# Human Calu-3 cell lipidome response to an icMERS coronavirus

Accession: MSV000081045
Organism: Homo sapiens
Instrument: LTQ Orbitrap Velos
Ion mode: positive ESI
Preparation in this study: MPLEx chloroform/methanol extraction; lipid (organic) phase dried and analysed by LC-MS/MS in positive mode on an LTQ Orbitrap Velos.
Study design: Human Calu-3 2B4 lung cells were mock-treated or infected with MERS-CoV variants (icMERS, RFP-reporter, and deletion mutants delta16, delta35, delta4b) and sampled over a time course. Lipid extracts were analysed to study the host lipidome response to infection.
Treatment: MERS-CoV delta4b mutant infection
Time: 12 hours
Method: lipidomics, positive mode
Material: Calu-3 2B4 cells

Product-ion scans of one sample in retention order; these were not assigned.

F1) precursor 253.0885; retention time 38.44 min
59.0192 / 8; 123.0320 / 5; 138.1120 / 12; 139.1231 / 2; 149.1254 / 6; 151.0259 / 4; 153.1343 / 3; 165.1058 / 4; 168.9127 / 6; 175.0594 / 4
179.1404 / 3; 189.1782 / 4; 191.2089 / 2; 192.9781 / 25; 194.9909 / 43; 196.1396 / 14; 197.1202 / 5; 207.1924 / 12; 210.9646 / 47; 217.1014 / 16
235.1644 / 100; 236.2165 / 17

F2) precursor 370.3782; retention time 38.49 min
106.0859 / 2; 116.9679 / 13; 128.9535 / 5; 159.0148 / 3; 192.8981 / 3; 195.0361 / 100; 268.9495 / 6; 282.3162 / 4; 300.3259 / 10; 310.9974 / 7
328.0815 / 3; 329.0077 / 8; 352.3581 / 12; 353.0439 / 6

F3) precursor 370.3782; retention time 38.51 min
109.0629 / 2; 195.0709 / 7; 221.2418 / 2; 253.0845 / 2; 283.2519 / 4; 285.0005 / 3; 289.0251 / 4; 295.1953 / 7; 296.2332 / 3; 300.3410 / 32
311.0650 / 5; 313.1835 / 2; 314.2911 / 6; 325.4027 / 8; 326.3797 / 3; 329.0768 / 27; 335.4033 / 3; 340.3827 / 3; 352.3990 / 100; 353.3831 / 23
361.8457 / 2

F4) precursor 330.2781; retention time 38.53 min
148.0878 / 10; 169.0726 / 16; 184.0960 / 10; 203.1742 / 18; 204.0939 / 17; 210.1474 / 19; 212.1479 / 16; 219.1768 / 9; 245.0615 / 15; 245.9878 / 11
250.9646 / 17; 251.8614 / 13; 253.1243 / 18; 254.0314 / 29; 255.0227 / 10; 270.3363 / 100; 272.1752 / 18; 288.1254 / 27; 294.3177 / 10; 295.2034 / 10
312.3199 / 97; 313.2357 / 56

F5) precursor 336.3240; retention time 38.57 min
84.0823 / 76; 137.0844 / 13; 150.0224 / 12; 164.1753 / 19; 165.0381 / 13; 168.0589 / 11; 180.2001 / 27; 219.9596 / 14; 224.2760 / 22; 227.2318 / 13
240.2134 / 11; 248.1583 / 11; 261.2587 / 17; 262.1484 / 21; 276.1326 / 39; 277.1317 / 11; 280.2411 / 15; 292.1416 / 24; 300.2727 / 13; 308.2820 / 13
318.1738 / 100; 319.2136 / 63

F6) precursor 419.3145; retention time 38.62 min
71.0760 / 12; 85.0686 / 32; 99.0428 / 3; 113.0386 / 7; 127.0435 / 89; 141.0437 / 9; 148.9461 / 17; 166.8914 / 3; 261.1033 / 9; 275.1090 / 100
279.2052 / 3; 289.1124 / 12; 293.1391 / 55; 307.2408 / 3; 401.4864 / 4

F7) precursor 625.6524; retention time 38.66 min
128.9549 / 3; 184.0725 / 3; 312.3262 / 56; 313.3295 / 100; 314.3324 / 51

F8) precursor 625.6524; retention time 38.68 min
312.3572 / 54; 313.3541 / 100; 314.3320 / 52; 607.4802 / 2

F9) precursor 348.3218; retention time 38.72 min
95.0543 / 8; 140.0557 / 10; 185.0869 / 8; 222.2413 / 10; 234.2854 / 12; 249.0235 / 8; 263.2348 / 17; 274.8380 / 7; 286.2154 / 6; 288.3333 / 7
290.3451 / 10; 291.0498 / 6; 292.2717 / 7; 304.0028 / 18; 305.0773 / 7; 306.2243 / 16; 307.0974 / 17; 313.1754 / 6; 320.7752 / 34; 330.3239 / 100
331.3560 / 39; 340.2862 / 18

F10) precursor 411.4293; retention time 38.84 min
100.1131 / 24; 122.9774 / 6; 151.1841 / 7; 205.1925 / 6; 216.9893 / 88; 235.2332 / 12; 239.1938 / 7; 283.1756 / 6; 298.3245 / 6; 327.2518 / 11
329.3461 / 11; 337.3219 / 7; 351.3455 / 28; 353.3260 / 19; 355.3513 / 7; 365.4098 / 11; 367.8762 / 6; 369.2920 / 7; 375.3914 / 13; 376.4127 / 8
384.6777 / 5; 393.4010 / 100

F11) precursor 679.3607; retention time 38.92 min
184.0754 / 39; 359.2785 / 9; 432.3676 / 10; 440.5113 / 12; 479.5710 / 12; 488.5188 / 12; 517.4298 / 11; 543.0852 / 11; 594.5267 / 15; 619.5397 / 48
621.5635 / 36; 622.8338 / 10; 623.5540 / 18; 627.0208 / 14; 633.6069 / 11; 635.5063 / 12; 639.5118 / 12; 643.7017 / 20; 653.1245 / 10; 660.6968 / 44
661.7935 / 100; 662.7103 / 77

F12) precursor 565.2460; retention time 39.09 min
215.0422 / 4; 240.1244 / 4; 241.1061 / 3; 271.2475 / 8; 279.1943 / 4; 335.2427 / 14; 371.1257 / 11; 377.1848 / 3; 433.4010 / 3; 453.1918 / 8
476.2515 / 2; 479.8192 / 2; 480.8136 / 3; 483.3027 / 2; 505.4678 / 5; 507.4119 / 4; 509.2201 / 100; 529.5079 / 3; 546.6018 / 15; 547.5267 / 29
548.4159 / 13
